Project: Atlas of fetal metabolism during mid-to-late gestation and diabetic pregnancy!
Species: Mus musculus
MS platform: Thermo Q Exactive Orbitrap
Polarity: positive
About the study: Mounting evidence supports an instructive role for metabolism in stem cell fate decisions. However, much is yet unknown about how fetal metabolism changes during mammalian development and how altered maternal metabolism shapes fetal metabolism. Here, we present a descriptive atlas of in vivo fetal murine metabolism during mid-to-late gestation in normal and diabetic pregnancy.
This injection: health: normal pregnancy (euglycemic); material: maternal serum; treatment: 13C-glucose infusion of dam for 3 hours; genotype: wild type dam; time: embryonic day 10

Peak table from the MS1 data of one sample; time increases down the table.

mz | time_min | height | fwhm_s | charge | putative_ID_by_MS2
88.0383 | 9.37 | 7.5e5 | 15 | - |
293.0645 | 9.42 | 3.1e6 | 41 | - |
315.0662 | 9.46 | 1.1e7 | 25 | - |
293.0379 | 9.46 | 9.5e6 | 20 | - |
607.1557 | 9.46 | 4.7e6 | 12 | 1 |
104.1070 | 9.46 | 3.5e6 | 12 | - |
623.1332 | 9.46 | 3.1e6 | 20 | 1 |
293.0532 | 9.46 | 1.9e6 | 23 | - |
899.2450 | 9.46 | 1.7e6 | 12 | 1 |
317.0635 | 9.46 | 1.6e6 | 25 | - |
915.2228 | 9.46 | 1.2e6 | 23 | 1 |
102.0509 | 9.46 | 4.1e5 | 23 | - |
293.0966 | 9.51 | 1.9e9 | 32 | 1 |
102.0542 | 9.51 | 3.6e6 | 38 | 1 |
293.0839 | 9.56 | 3.6e7 | 23 | - |
293.0893 | 9.56 | 3.6e7 | 29 | - |
293.0800 | 9.56 | 2.0e7 | 35 | 1 |
293.1511 | 9.56 | 1.4e7 | 38 | 1 |
585.1865 | 9.56 | 1.3e7 | 23 | 1 | C20H33N4O16+
160.0599 | 9.56 | 1.3e7 | 26 | 1 | C6H10NO4+
292.9645 | 9.56 | 1.2e7 | 35 | 1 |
293.2279 | 9.56 | 1.1e7 | 17 | 1 |
293.0699 | 9.56 | 5.3e6 | 23 | - |
73.2736 | 9.56 | 3.4e6 | 26 | - |
132.0652 | 9.56 | 2.7e6 | 28 | 1 | C5H10NO3+
877.2760 | 9.56 | 1.6e6 | 20 | 1 |
132.0613 | 9.56 | 8.1e5 | 23 | - |
114.0549 | 9.56 | 5.5e5 | 23 | - |
73.5243 | 9.56 | 5.3e5 | 26 | - |
292.9604 | 9.61 | 1.1e7 | 23 | 1 |
293.1457 | 9.61 | 5.7e6 | 14 | - |
293.1632 | 9.61 | 3.9e6 | 29 | - |
247.0916 | 9.61 | 1.4e6 | 28 | - |
293.1767 | 9.61 | 1.1e6 | 17 | - |
293.9632 | 9.61 | 1.1e6 | 23 | - |
293.0295 | 9.66 | 4.7e6 | 23 | - |
293.1385 | 9.66 | 1.8e6 | 32 | - |
722.0681 | 9.66 | 1.2e6 | 31 | - |
146.0433 | 9.70 | 5.8e5 | 11 | - |
293.1137 | 9.75 | 1.3e7 | 35 | 1 |
293.1183 | 9.75 | 5.2e6 | 14 | - |
293.1231 | 9.75 | 3.9e6 | 14 | - |
293.1328 | 9.75 | 1.9e6 | 14 | - |
293.0554 | 9.80 | 1.4e6 | 14 | - |
471.0048 | 9.80 | 1.3e6 | 48 | - |
429.9785 | 9.80 | 4.8e5 | 41 | - |
212.0945 | 10.00 | 1.1e7 | 57 | 1 | C7H18NO4S+
203.1498 | 10.00 | 2.5e6 | 16 | 1 |
100.1122 | 10.00 | 7.8e5 | 13 | - | C6H14N+
315.0786 | 10.05 | 1.5e7 | 22 | 1 | EDTA, C10H16N2O8 [M+Na]+
331.0526 | 10.05 | 5.2e5 | 19 | - |
613.1572 | 10.16 | 5.0e5 | 16 | 1 |
100.1123 | 10.21 | 1.4e6 | 23 | 1 | C6H14N+
367.1334 | 10.27 | 1.2e6 | 19 | 1 |
309.0917 | 10.38 | 2.2e6 | 16 | 1 | C10H17N2O9+
217.0813 | 10.54 | 6.1e5 | 104 | - | C8H13N2O5+
315.0785 | 10.64 | 9.5e6 | 25 | 1 | EDTA, C10H16N2O8 [M+Na]+
189.1593 | 10.70 | 1.9e6 | 19 | 1 | C9H21N2O2+
104.0708 | 10.70 | 4.3e5 | 114 | - |
210.0604 | 10.75 | 1.5e6 | 19 | - |
171.1124 | 10.75 | 7.5e5 | 357 | 1 | C8H15N2O2+
211.0638 | 10.75 | 4.4e5 | 19 | - |
215.0156 | 10.80 | 2.3e6 | 22 | - |
216.0190 | 10.80 | 6.1e5 | 22 | - |
266.9657 | 10.80 | 5.6e5 | 22 | 1 |
191.1386 | 10.91 | 1.0e6 | 16 | 1 |
133.0969 | 11.02 | 4.4e6 | 20 | 1 |
116.0707 | 11.02 | 1.1e6 | 20 | 1 | C5H9NO2 [M+H]+
134.1003 | 11.02 | 4.1e5 | 20 | - |
115.0867 | 11.02 | 3.9e5 | 20 | 1 |
161.1280 | 11.37 | 4.3e6 | 18 | 1 | N-Methyllysine, C7H16N2O2 [M+H]+
177.1019 | 11.49 | 4.4e5 | 39 | 1 |
137.0707 | 11.90 | 5.7e5 | 28 | 1 |
257.1521 | 11.96 | 3.8e5 | 31 | 1 |
147.1123 | 12.07 | 5.0e7 | 24 | 1 |
130.0860 | 12.07 | 3.0e6 | 17 | 1 | C6H12NO2+
293.2171 | 12.07 | 2.3e6 | 20 | 1 |
169.0942 | 12.07 | 2.1e6 | 31 | - |
358.1992 | 12.07 | 1.7e6 | 24 | 1 |
315.1990 | 12.07 | 4.8e5 | 20 | 1 |
147.0644 | 12.13 | 5.7e5 | 20 | 1 |
147.1319 | 12.13 | 5.0e5 | 20 | 1 |
212.0944 | 12.19 | 5.8e6 | 268 | 1 | C7H18NO4S+
175.1184 | 12.41 | 1.5e7 | 10 | - |
175.1184 | 12.64 | 3.8e7 | 23 | 1 | Arginine, C6H14N4O2 [M+H]+
197.1004 | 12.64 | 7.2e5 | 27 | 1 | Arginine, C6H14N4O2 [M+Na]+
176.1161 | 12.64 | 5.0e5 | 27 | 1 |
189.1341 | 13.08 | 3.0e6 | 24 | 1 | Homoarginine, C7H16N4O2 [M+H]+
315.0786 | 13.26 | 1.9e6 | 81 | - | EDTA, C10H16N2O8 [M+Na]+
293.0969 | 13.26 | 8.0e5 | 31 | 1 | EDTA, C10H16N2O8 [M+H]+
104.0708 | 14.26 | 4.9e5 | 247 | - |
234.0764 | 15.78 | 4.0e5 | 240 | 1 |
168.9455 | 16.14 | 8.3e5 | 17 | - |
800.8091 | 16.53 | 4.8e5 | 16 | 1 |
128.9140 | 16.53 | 4.2e5 | 17 | - |
128.9358 | 16.53 | 3.9e5 | 20 | - |
128.9532 | 16.59 | 5.1e7 | 19 | 1 |
168.9455 | 16.59 | 2.7e7 | 19 | 1 |
234.9170 | 16.59 | 1.3e7 | 19 | 1 |
296.9170 | 16.59 | 9.0e6 | 19 | 1 |
274.9093 | 16.59 | 7.0e6 | 16 | 1 |
318.8989 | 16.59 | 6.1e6 | 19 | 1 |
380.8990 | 16.59 | 4.3e6 | 19 | 1 |
274.9351 | 16.59 | 3.8e6 | 19 | 1 |
358.9171 | 16.59 | 3.2e6 | 19 | 1 |
212.9352 | 16.59 | 3.1e6 | 19 | 1 |
526.8814 | 16.59 | 3.1e6 | 16 | 1 |
340.8807 | 16.59 | 2.6e6 | 16 | 1 |
106.9716 | 16.59 | 2.3e6 | 23 | - |
402.8810 | 16.59 | 2.1e6 | 16 | 1 |
252.9274 | 16.59 | 1.8e6 | 19 | - |
464.8812 | 16.59 | 1.8e6 | 16 | - |
548.8632 | 16.59 | 1.5e6 | 16 | 1 |
486.8630 | 16.59 | 1.2e6 | 16 | 1 |
442.8993 | 16.59 | 1.1e6 | 16 | 1 |
380.8733 | 16.59 | 1.1e6 | 16 | - |
632.8453 | 16.59 | 1.0e6 | 16 | 1 |
610.8634 | 16.59 | 1.0e6 | 16 | 1 |
424.8628 | 16.59 | 1.0e6 | 16 | 1 |
694.8453 | 16.59 | 7.7e5 | 16 | 1 |
716.8271 | 16.59 | 7.7e5 | 16 | 1 |
570.8451 | 16.59 | 7.6e5 | 16 | - |
446.8446 | 16.59 | 6.4e5 | 16 | - |
208.9379 | 16.59 | 4.8e5 | 19 | - |
654.8270 | 16.59 | 4.5e5 | 16 | - |
778.8274 | 16.59 | 4.1e5 | 16 | - |
564.8372 | 16.64 | 1.2e6 | 16 | - |
502.8368 | 16.64 | 8.9e5 | 16 | - |
648.8192 | 16.64 | 8.8e5 | 13 | - |
396.8471 | 16.64 | 8.0e5 | 16 | - |
626.8374 | 16.64 | 7.5e5 | 16 | - |
440.8369 | 16.64 | 6.2e5 | 16 | - |
732.8011 | 16.64 | 6.0e5 | 13 | - |
710.8192 | 16.64 | 5.2e5 | 13 | - |
586.8190 | 16.64 | 5.1e5 | 13 | - |
128.9693 | 16.64 | 4.9e5 | 13 | - |
462.8187 | 16.64 | 4.4e5 | 13 | - |
670.8010 | 16.64 | 4.2e5 | 13 | - |
816.7834 | 16.64 | 3.9e5 | 13 | - |
250.8909 | 16.69 | 9.1e6 | 15 | 1 |
312.8909 | 16.69 | 5.6e6 | 15 | 1 |
290.8832 | 16.69 | 3.9e6 | 16 | 1 |
334.8728 | 16.69 | 3.8e6 | 16 | 1 |
396.8730 | 16.69 | 2.8e6 | 16 | 1 |
542.8553 | 16.69 | 2.2e6 | 16 | 1 |
374.8911 | 16.69 | 1.7e6 | 15 | - |
356.8545 | 16.69 | 1.5e6 | 16 | - |
268.9013 | 16.69 | 1.3e6 | 15 | - |
480.8551 | 16.69 | 1.2e6 | 16 | - |
418.8550 | 16.69 | 1.2e6 | 16 | - |
580.8111 | 16.69 | 1.1e6 | 15 | - |
458.8732 | 16.69 | 8.9e5 | 16 | - |
664.7929 | 16.69 | 7.7e5 | 13 | - |
726.7931 | 16.69 | 5.7e5 | 13 | - |
748.7751 | 16.69 | 4.8e5 | 13 | - |
478.7929 | 16.69 | 4.4e5 | 13 | - |
602.7928 | 16.69 | 4.1e5 | 13 | - |
144.9456 | 16.69 | 4.0e5 | 13 | - |
144.9732 | 16.69 | 3.9e5 | 13 | - |
144.9270 | 16.74 | 4.8e7 | 18 | 1 |
184.9195 | 16.74 | 1.7e7 | 15 | 1 |
228.9091 | 16.74 | 3.6e6 | 15 | 1 |
306.8570 | 16.74 | 3.2e6 | 12 | - |
350.8467 | 16.74 | 3.1e6 | 15 | - |
412.8469 | 16.74 | 2.5e6 | 15 | - |
558.8292 | 16.74 | 2.4e6 | 12 | - |
290.9091 | 16.74 | 1.9e6 | 15 | - |
372.8284 | 16.74 | 1.3e6 | 12 | - |
596.7850 | 16.74 | 1.2e6 | 15 | - |
474.8472 | 16.74 | 1.1e6 | 15 | - |
496.8290 | 16.74 | 1.1e6 | 12 | - |
680.7671 | 16.74 | 8.9e5 | 12 | - |
434.8288 | 16.74 | 8.3e5 | 12 | - |
642.8111 | 16.74 | 7.0e5 | 15 | - |
518.8110 | 16.74 | 6.6e5 | 15 | - |
658.7850 | 16.74 | 6.6e5 | 15 | - |
412.8214 | 16.74 | 5.6e5 | 15 | - |
764.7490 | 16.74 | 5.2e5 | 12 | - |
534.7847 | 16.74 | 5.1e5 | 15 | - |
456.8107 | 16.74 | 5.0e5 | 15 | - |
742.7671 | 16.74 | 4.4e5 | 12 | - |
352.8443 | 16.74 | 4.3e5 | 12 | - |
472.7848 | 16.74 | 4.1e5 | 15 | - |
428.7956 | 16.74 | 4.0e5 | 12 | - |
308.8548 | 16.74 | 4.0e5 | 15 | - |
618.7666 | 16.74 | 3.9e5 | 12 | - |
200.8933 | 16.80 | 1.4e7 | 15 | 1 |
266.8647 | 16.80 | 8.0e6 | 15 | 1 |
78.9561 | 16.80 | 5.9e6 | 24 | - |
328.8648 | 16.80 | 4.8e6 | 15 | 1 |
244.8829 | 16.80 | 3.6e6 | 15 | - |
428.8208 | 16.80 | 2.5e6 | 15 | - |
306.8829 | 16.80 | 2.4e6 | 15 | - |
366.8206 | 16.80 | 2.3e6 | 15 | - |
574.8031 | 16.80 | 2.2e6 | 15 | - |
322.8309 | 16.80 | 2.1e6 | 15 | - |
122.9454 | 16.80 | 1.8e6 | 24 | - |
390.8649 | 16.80 | 1.3e6 | 15 | - |
490.8209 | 16.80 | 1.2e6 | 15 | - |
612.7589 | 16.80 | 1.2e6 | 15 | - |
